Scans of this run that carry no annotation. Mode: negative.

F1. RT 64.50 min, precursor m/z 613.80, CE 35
m/z (Th),Relative intensity
226.21,0.070
255.83,0.071
271.25,0.059
282.19,0.167
299.41,0.063
333.80,0.332
386.02,0.130
389.28,0.230
457.04,0.086
480.93,0.051
515.15,0.069
517.41,0.051
534.41,0.047
542.68,0.191
549.88,0.102
567.62,1.000
568.63,0.488
570.12,0.290
576.06,0.050
585.02,0.048
594.03,0.164
594.99,0.325
595.98,0.771
597.23,0.076
604.35,0.569

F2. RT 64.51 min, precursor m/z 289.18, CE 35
m/z (Th),Relative intensity
245.16,0.042
261.97,0.039
271.26,1.000
273.23,0.022

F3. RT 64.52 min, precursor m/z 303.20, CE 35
m/z (Th),Relative intensity
241.37,0.020
256.87,0.021
259.22,0.022
285.28,1.000

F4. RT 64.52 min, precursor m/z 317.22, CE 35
m/z (Th),Relative intensity
271.03,0.034
281.23,0.025
283.26,0.021
299.31,1.000

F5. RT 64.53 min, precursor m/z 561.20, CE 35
m/z (Th),Relative intensity
185.00,0.110
281.32,0.040
301.05,0.135
400.49,0.037
411.05,0.082
426.30,0.082
427.22,0.105
432.47,0.146
435.39,0.071
464.93,0.266
473.27,0.132
473.92,0.030
476.40,0.052
477.18,0.079
493.24,0.150
496.28,0.152
498.13,0.046
513.46,0.171
515.14,0.807
517.02,0.168
518.56,0.097
524.24,0.228
524.95,0.123
525.59,0.027
542.10,0.320
543.07,1.000
544.29,0.407
552.00,0.567

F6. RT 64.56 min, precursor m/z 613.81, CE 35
m/z (Th),Relative intensity
268.96,0.750
315.15,0.188
341.48,0.164
395.37,0.142
420.77,0.377
425.32,0.336
473.91,0.159
517.44,0.232
523.74,0.211
555.35,0.331
555.99,0.285
557.16,0.331
566.93,0.931
567.97,0.630
569.04,0.391
570.03,0.594
578.05,0.148
584.52,0.183
585.50,0.223
595.11,1.000
596.00,0.280
608.78,0.231

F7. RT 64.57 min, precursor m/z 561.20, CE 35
m/z (Th),Relative intensity
179.04,0.142
266.83,0.180
306.85,0.102
354.97,0.042
380.36,0.096
390.00,0.100
393.57,0.199
420.36,0.055
423.18,0.093
430.13,0.051
463.44,0.172
471.24,0.042
497.48,0.046
504.74,0.059
515.17,1.000
515.89,0.109
518.06,0.166
526.15,0.100
538.45,0.088
541.82,0.092
542.72,0.944
544.16,0.282

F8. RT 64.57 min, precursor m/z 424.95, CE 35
m/z (Th),Relative intensity
161.27,0.156
162.90,0.232
224.89,0.194
226.51,0.122
237.15,0.312
242.10,0.196
265.16,0.307
279.36,0.186
282.91,0.268
309.21,0.113
309.92,0.522
323.34,0.609
329.12,0.141
340.55,0.135
341.63,0.135
354.47,0.224
362.28,0.600
363.55,0.127
365.49,0.284
378.50,0.129
379.13,0.529
380.02,0.366
380.97,0.717
386.44,0.275
395.22,0.245
398.58,0.275
406.23,0.151
407.30,1.000

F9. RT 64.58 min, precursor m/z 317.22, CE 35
m/z (Th),Relative intensity
270.93,0.029
272.89,0.026
299.22,1.000

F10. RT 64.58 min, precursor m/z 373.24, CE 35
m/z (Th),Relative intensity
142.96,0.031
182.98,0.026
185.21,0.031
200.95,0.024
213.04,0.050
255.22,0.022
260.94,0.038
277.15,0.037
310.90,0.043
313.32,0.025
327.41,0.105
329.12,0.112
337.35,0.217
339.36,0.036
342.36,0.070
354.33,0.042
355.31,1.000
356.29,0.035
357.30,0.044

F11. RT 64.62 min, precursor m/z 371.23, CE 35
m/z (Th),Relative intensity
109.14,0.026
277.42,0.041
297.22,0.023
301.28,0.066
313.25,0.029
319.25,0.021
325.22,0.037
327.23,0.035
329.28,0.025
335.29,0.042
353.23,1.000
355.23,0.068

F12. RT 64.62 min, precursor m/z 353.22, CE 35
m/z (Th),Relative intensity
114.75,0.034
183.00,0.027
257.25,0.020
259.31,0.134
297.07,0.024
307.15,0.072
311.16,0.020
317.23,0.061
335.22,1.000
336.39,0.022
337.25,0.172
338.28,0.035

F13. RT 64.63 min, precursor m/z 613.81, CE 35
m/z (Th),Relative intensity
313.07,0.229
341.08,0.155
367.08,0.445
426.39,0.262
454.51,0.146
465.42,0.238
470.46,0.115
484.11,0.262
494.48,1.000
499.30,0.381
512.92,0.623
517.30,0.297
537.88,0.160
545.90,0.497
551.18,0.298
555.18,0.153
565.95,0.222
567.12,0.487
568.23,0.606
570.68,0.268
572.98,0.205
586.84,0.196
595.26,0.754
595.91,0.291
597.05,0.743
598.36,0.146
609.14,0.156
611.26,0.168

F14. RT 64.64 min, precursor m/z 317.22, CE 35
m/z (Th),Relative intensity
270.92,0.035
273.17,0.037
299.23,1.000

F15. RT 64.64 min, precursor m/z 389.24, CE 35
m/z (Th),Relative intensity
171.11,0.038
177.35,0.039
191.45,0.048
205.22,0.044
213.37,0.066
233.31,0.054
243.36,0.048
247.23,0.046
273.04,0.087
275.23,0.120
289.25,0.105
293.27,0.243
294.19,0.039
295.15,0.043
301.55,0.043
303.33,0.141
316.02,0.037
327.16,0.117
331.02,0.130
343.20,0.297
345.11,0.035
346.60,0.086
348.10,0.061
353.36,0.073
355.22,0.066
369.20,0.043
371.16,1.000
372.22,0.069

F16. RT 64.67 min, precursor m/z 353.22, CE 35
m/z (Th),Relative intensity
171.15,0.040
239.35,0.039
257.15,0.024
259.40,0.062
262.96,0.022
267.23,0.023
290.26,0.037
293.14,0.051
297.51,0.024
306.99,0.022
309.03,0.028
317.32,0.081
335.29,1.000
337.29,0.136

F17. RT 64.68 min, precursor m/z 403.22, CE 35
m/z (Th),Relative intensity
154.81,0.069
159.27,0.095
215.02,0.080
233.45,0.144
256.93,0.070
259.20,0.085
261.34,0.120
287.41,0.077
289.35,0.175
291.20,0.106
303.48,0.149
310.98,0.213
312.36,0.082
315.27,0.135
339.66,0.074
342.05,0.101
343.09,0.104
349.42,0.183
352.71,0.082
357.17,0.680
359.24,0.149
360.19,0.095
367.14,0.230
371.04,0.106
385.01,1.000
386.09,0.157
387.62,0.165
401.31,0.159

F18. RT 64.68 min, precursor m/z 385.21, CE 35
m/z (Th),Relative intensity
166.95,0.029
213.09,0.020
265.34,0.035
273.16,0.040
296.72,0.035
299.17,0.021
311.40,0.029
314.31,0.030
315.25,0.037
317.25,0.029
321.73,0.029
323.21,0.042
326.27,0.028
339.07,0.129
341.37,0.107
343.02,0.028
347.14,0.021
349.31,0.118
356.03,0.022
356.92,0.021
367.32,1.000
381.30,0.032

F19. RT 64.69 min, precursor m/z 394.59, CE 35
m/z (Th),Relative intensity
165.15,0.040
179.88,0.051
266.93,0.273
281.33,0.069
282.47,0.056
294.92,0.048
309.24,0.123
315.31,0.059
326.01,0.081
326.92,0.034
332.69,0.066
347.51,0.095
348.29,0.270
349.29,0.109
350.24,0.083
351.17,0.235
357.97,0.033
359.19,0.069
365.86,0.052
376.32,1.000
377.44,0.322
378.94,0.056
384.79,0.062
386.51,0.167
394.98,0.060

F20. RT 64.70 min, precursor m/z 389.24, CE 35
m/z (Th),Relative intensity
157.05,0.030
164.85,0.036
171.06,0.042
175.10,0.076
190.96,0.061
219.11,0.073
233.15,0.029
247.27,0.066
259.98,0.033
275.23,0.082
282.91,0.029
289.43,0.032
293.04,0.176
311.41,0.107
315.14,0.053
325.16,0.064
327.22,0.057
329.26,0.069
331.04,0.173
343.30,0.256
344.19,0.029
345.28,0.097
353.31,0.102
354.40,0.039
357.29,0.100
359.14,0.119
371.23,1.000
372.14,0.034

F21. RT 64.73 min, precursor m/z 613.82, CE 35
m/z (Th),Relative intensity
220.92,0.152
235.19,0.152
368.85,0.158
397.22,0.319
398.91,0.087
409.39,0.161
422.49,0.398
453.03,0.087
456.11,0.215
467.30,0.170
499.67,0.133
516.14,0.136
517.43,0.397
524.91,0.197
526.06,0.208
540.78,0.539
545.12,0.151
566.89,0.444
568.17,0.096
569.13,0.236
576.60,0.150
578.26,0.157
588.27,0.217
595.15,1.000
596.08,0.552
597.41,0.303
598.78,0.102
609.61,0.164

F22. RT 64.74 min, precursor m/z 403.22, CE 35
m/z (Th),Relative intensity
171.19,0.124
186.75,0.121
219.23,0.113
233.33,0.231
241.14,0.096
247.09,0.098
257.28,0.095
261.38,0.230
275.41,0.139
289.16,0.117
301.43,0.228
305.22,0.214
310.88,0.133
313.13,0.109
325.02,0.156
331.31,0.101
335.19,0.104
339.29,0.128
357.31,0.446
359.22,0.711
360.44,0.172
365.29,0.080
366.29,0.095
367.52,0.251
385.21,1.000
385.88,0.117
387.17,0.109
388.19,0.150

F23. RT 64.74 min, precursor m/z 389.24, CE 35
m/z (Th),Relative intensity
137.06,0.047
178.95,0.029
199.08,0.057
247.10,0.061
253.03,0.131
261.31,0.108
271.22,0.049
275.24,0.131
276.08,0.032
289.37,0.033
293.11,0.087
309.54,0.109
324.20,0.059
325.12,0.073
326.92,0.030
332.96,0.029
335.00,0.031
341.26,0.069
343.27,0.258
344.78,0.062
346.01,0.072
353.14,0.175
354.51,0.034
359.76,0.035
361.14,0.053
371.04,1.000
372.16,0.136
373.20,0.057

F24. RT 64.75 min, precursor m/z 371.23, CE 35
m/z (Th),Relative intensity
152.74,0.033
199.88,0.030
223.04,0.022
242.82,0.028
277.39,0.049
301.36,0.063
307.49,0.024
309.45,0.043
313.35,0.029
325.39,0.086
327.22,0.102
335.25,0.120
339.14,0.034
343.56,0.023
353.27,1.000
354.13,0.026
355.34,0.037

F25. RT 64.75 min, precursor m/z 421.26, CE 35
m/z (Th),Relative intensity
137.07,0.217
144.92,0.177
200.73,0.414
213.35,0.224
249.01,0.106
275.47,0.147
277.25,0.231
279.12,0.112
289.16,0.125
296.85,0.210
299.36,0.105
325.22,1.000
339.07,0.375
341.38,0.146
352.99,0.315
357.37,0.539
359.28,0.217
375.36,0.839
375.98,0.577
376.85,0.621
377.72,0.392
385.39,0.172
386.21,0.633
389.63,0.146
392.97,0.140
402.80,0.603
403.45,0.964
406.19,0.139

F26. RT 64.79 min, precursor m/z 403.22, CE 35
m/z (Th),Relative intensity
157.11,0.068
172.88,0.072
176.91,0.106
191.16,0.062
247.12,0.094
275.37,0.064
282.12,0.075
289.35,0.231
297.39,0.066
301.23,0.058
303.11,0.088
305.23,0.077
307.19,0.052
308.78,0.049
311.39,0.050
317.79,0.049
331.59,0.088
354.85,0.101
357.25,0.423
358.89,0.177
359.82,0.107
365.23,0.052
367.22,0.105
368.25,0.045
371.26,0.126
375.08,0.066
385.27,1.000
397.46,0.321

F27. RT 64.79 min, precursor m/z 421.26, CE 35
m/z (Th),Relative intensity
152.70,0.120
195.15,0.057
235.15,0.096
245.96,0.060
273.10,0.088
282.25,0.126
285.51,0.100
289.15,0.064
292.29,0.100
295.37,0.053
303.49,0.122
322.01,0.089
323.34,0.177
325.38,0.312
331.39,0.056
339.40,0.071
341.45,0.208
342.18,0.080
349.27,0.085
357.21,0.529
375.10,1.000
377.17,0.434
385.17,0.457
386.28,0.401
393.29,0.132
399.37,0.097
403.02,0.548
405.07,0.069

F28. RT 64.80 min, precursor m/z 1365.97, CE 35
m/z (Th),Relative intensity
1206.00,1.000
1280.35,0.635
1365.96,0.134

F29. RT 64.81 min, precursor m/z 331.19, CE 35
m/z (Th),Relative intensity
217.00,0.042
235.05,0.130
235.94,0.024
269.29,0.032
287.09,0.038
295.25,0.205
297.50,0.050
301.07,0.023
313.19,1.000
314.02,0.087
315.49,0.029

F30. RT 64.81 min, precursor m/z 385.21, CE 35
m/z (Th),Relative intensity
212.98,0.047
224.95,0.041
230.63,0.054
239.23,0.036
241.17,0.042
259.09,0.022
269.33,0.071
285.30,0.065
288.96,0.025
291.24,0.082
297.26,0.036
312.05,0.031
315.38,0.024
316.94,0.041
323.29,0.132
324.72,0.035
325.40,0.024
328.00,0.032
339.26,0.105
340.24,0.043
341.08,0.101
349.08,0.126
351.41,0.033
367.35,1.000

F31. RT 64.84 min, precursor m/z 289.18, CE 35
m/z (Th),Relative intensity
271.17,1.000
273.07,0.036

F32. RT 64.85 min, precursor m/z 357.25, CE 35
m/z (Th),Relative intensity
213.21,0.038
243.24,0.022
259.06,0.041
289.34,0.029
295.17,0.067
311.21,0.147
313.24,0.059
315.33,0.054
321.20,0.034
322.12,0.020
323.24,0.091
325.29,0.042
339.24,1.000
341.31,0.085

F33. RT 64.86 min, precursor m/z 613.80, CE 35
m/z (Th),Relative intensity
246.72,0.136
263.91,0.508
385.30,0.356
402.59,0.312
429.63,0.147
447.86,0.248
455.26,0.868
503.03,0.504
517.31,0.190
518.00,0.249
526.75,0.306
528.48,0.591
530.43,0.339
545.44,0.333
567.10,0.327
568.25,1.000
591.18,0.971
594.23,0.813
595.54,0.705
596.63,0.846
604.77,0.356

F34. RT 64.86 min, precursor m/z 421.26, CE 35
m/z (Th),Relative intensity
193.02,0.078
204.94,0.141
261.24,0.257
282.02,0.094
288.30,0.202
295.29,0.247
297.24,0.178
315.12,0.064
325.57,0.587
331.29,0.110
339.10,0.086
341.46,0.147
343.22,0.365
353.22,0.097
357.41,0.977
359.31,0.299
375.35,0.958
379.06,0.344
383.42,0.107
385.10,0.085
386.00,0.211
388.12,0.094
390.79,0.135
401.25,0.125
403.40,1.000
404.43,0.214
405.25,0.077
406.28,0.190

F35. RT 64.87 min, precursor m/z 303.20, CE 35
m/z (Th),Relative intensity
285.21,1.000

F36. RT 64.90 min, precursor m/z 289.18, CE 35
m/z (Th),Relative intensity
271.28,1.000
272.88,0.020

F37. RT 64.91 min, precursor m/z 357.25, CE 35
m/z (Th),Relative intensity
145.21,0.029
199.07,0.024
243.31,0.027
259.94,0.020
272.76,0.027
297.31,0.023
311.06,0.087
313.21,0.074
321.22,0.040
323.29,0.055
325.19,0.029
329.53,0.021
339.34,1.000
341.37,0.188
353.52,0.022

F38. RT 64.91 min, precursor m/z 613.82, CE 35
m/z (Th),Relative intensity
203.32,0.064
311.11,0.305
319.25,0.130
353.00,0.072
370.85,0.094
412.22,0.122
423.12,0.044
440.06,0.314
465.39,0.128
469.21,0.651
509.64,0.498
517.33,0.153
517.97,0.239
526.28,0.168
527.50,0.299
539.98,0.371
550.06,0.094
551.00,0.120
567.29,0.841
568.39,1.000
569.91,0.178
571.96,0.152
575.60,0.251
581.48,0.227
590.39,0.110
591.84,0.161
595.84,0.265
596.73,0.294

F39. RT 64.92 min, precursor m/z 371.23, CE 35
m/z (Th),Relative intensity
162.87,0.032
183.27,0.035
213.13,0.034
239.23,0.023
254.19,0.022
267.46,0.025
292.03,0.027
309.44,0.039
319.13,0.023
323.43,0.044
325.40,0.050
327.27,0.043
328.09,0.035
335.16,0.118
339.28,0.034
343.44,0.031
353.29,1.000
355.06,0.032

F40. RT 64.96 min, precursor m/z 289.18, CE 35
m/z (Th),Relative intensity
271.27,1.000
273.29,0.044

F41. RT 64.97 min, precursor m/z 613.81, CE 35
m/z (Th),Relative intensity
182.69,0.162
347.33,0.115
409.33,0.248
413.52,0.070
425.20,0.139
432.23,0.091
453.35,0.071
465.34,0.107
469.30,0.162
473.91,0.094
481.60,0.070
499.04,0.247
501.20,0.173
529.38,0.220
545.26,0.094
546.28,0.383
551.70,0.126
554.37,0.082
567.12,0.764
567.88,1.000
570.23,0.342
575.64,0.251
577.37,0.119
587.81,0.089
595.12,0.785
596.27,0.449
598.24,0.088
613.79,0.125

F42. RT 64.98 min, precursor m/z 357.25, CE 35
m/z (Th),Relative intensity
213.19,0.038
241.24,0.029
255.10,0.040
259.13,0.030
271.37,0.023
273.34,0.046
295.20,0.031
297.10,0.051
309.35,0.025
311.00,0.056
313.25,0.065
321.47,0.033
323.27,0.030
327.18,0.039
329.35,0.023
339.25,1.000
339.93,0.020
341.27,0.348

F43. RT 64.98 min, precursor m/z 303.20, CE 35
m/z (Th),Relative intensity
285.29,1.000

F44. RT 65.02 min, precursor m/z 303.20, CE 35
m/z (Th),Relative intensity
285.25,1.000
287.27,0.041

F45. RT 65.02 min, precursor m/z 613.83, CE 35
m/z (Th),Relative intensity
262.99,0.152
296.23,0.149
299.26,0.251
366.97,0.055
394.71,0.054
443.44,0.286
445.07,0.132
454.91,0.078
466.24,0.103
496.89,0.060
498.35,0.253
499.59,0.202
517.29,0.407
518.29,0.338
525.25,0.139
545.05,0.172
552.29,0.147
558.28,0.106
566.93,0.158
567.58,0.291
568.25,0.179
569.03,0.311
573.53,0.170
577.64,0.066
581.36,0.433
583.54,0.073
595.56,1.000
596.34,0.259

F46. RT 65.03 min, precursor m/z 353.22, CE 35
m/z (Th),Relative intensity
259.38,0.075
263.22,0.031
289.14,0.041
293.15,0.025
297.18,0.023
307.05,0.041
309.13,0.130
316.20,0.048
317.26,0.070
318.38,0.026
335.28,1.000
337.39,0.208

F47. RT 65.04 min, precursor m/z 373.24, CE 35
m/z (Th),Relative intensity
173.04,0.047
241.18,0.038
243.23,0.024
259.15,0.029
271.21,0.032
275.19,0.047
278.13,0.025
279.08,0.037
285.32,0.021
311.25,0.025
313.32,0.076
319.29,0.027
326.22,0.031
327.26,0.124
329.16,0.043
337.18,0.093
355.38,1.000
357.29,0.037

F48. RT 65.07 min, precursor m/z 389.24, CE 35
m/z (Th),Relative intensity
159.04,0.060
170.88,0.067
183.19,0.051
185.12,0.056
199.05,0.047
205.05,0.057
208.94,0.070
233.13,0.046
243.32,0.064
260.65,0.059
261.29,0.060
275.29,0.047
275.95,0.074
289.47,0.055
292.84,0.173
294.07,0.082
309.42,0.046
327.10,0.159
331.05,0.062
343.20,0.473
345.15,0.258
347.01,0.115
353.21,0.163
355.16,0.087
365.95,0.287
371.21,1.000
373.21,0.059
387.16,0.091

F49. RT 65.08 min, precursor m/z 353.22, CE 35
m/z (Th),Relative intensity
243.28,0.036
257.09,0.042
259.39,0.062
267.27,0.031
271.60,0.022
272.38,0.024
283.20,0.023
285.07,0.022
291.32,0.022
305.10,0.030
307.02,0.028
307.97,0.033
309.28,0.064
310.04,0.025
316.31,0.026
317.20,0.023
335.25,1.000
336.27,0.026
337.41,0.102
338.15,0.049

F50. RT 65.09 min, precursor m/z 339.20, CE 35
m/z (Th),Relative intensity
170.09,0.037
171.21,0.036
183.00,0.206
197.87,0.025
213.05,0.033
215.18,0.022
244.24,0.022
245.19,0.024
270.93,0.047
293.41,0.094
295.15,0.055
311.25,0.032
321.24,1.000
322.14,0.046
323.45,0.041

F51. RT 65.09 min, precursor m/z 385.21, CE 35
m/z (Th),Relative intensity
108.99,0.033
171.19,0.022
183.32,0.022
222.09,0.047
255.05,0.028
257.17,0.061
267.27,0.022
269.04,0.035
271.27,0.055
288.74,0.035
301.12,0.042
305.31,0.032
315.25,0.057
323.42,0.150
325.18,0.046
326.82,0.027
337.51,0.034
339.29,0.233
340.31,0.043
341.22,0.216
349.21,0.093
355.39,0.028
367.31,1.000
368.36,0.020
371.08,0.028

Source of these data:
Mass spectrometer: LTQ-FT (Thermo Fisher Scientific)
Sample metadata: blank or medium control
Project: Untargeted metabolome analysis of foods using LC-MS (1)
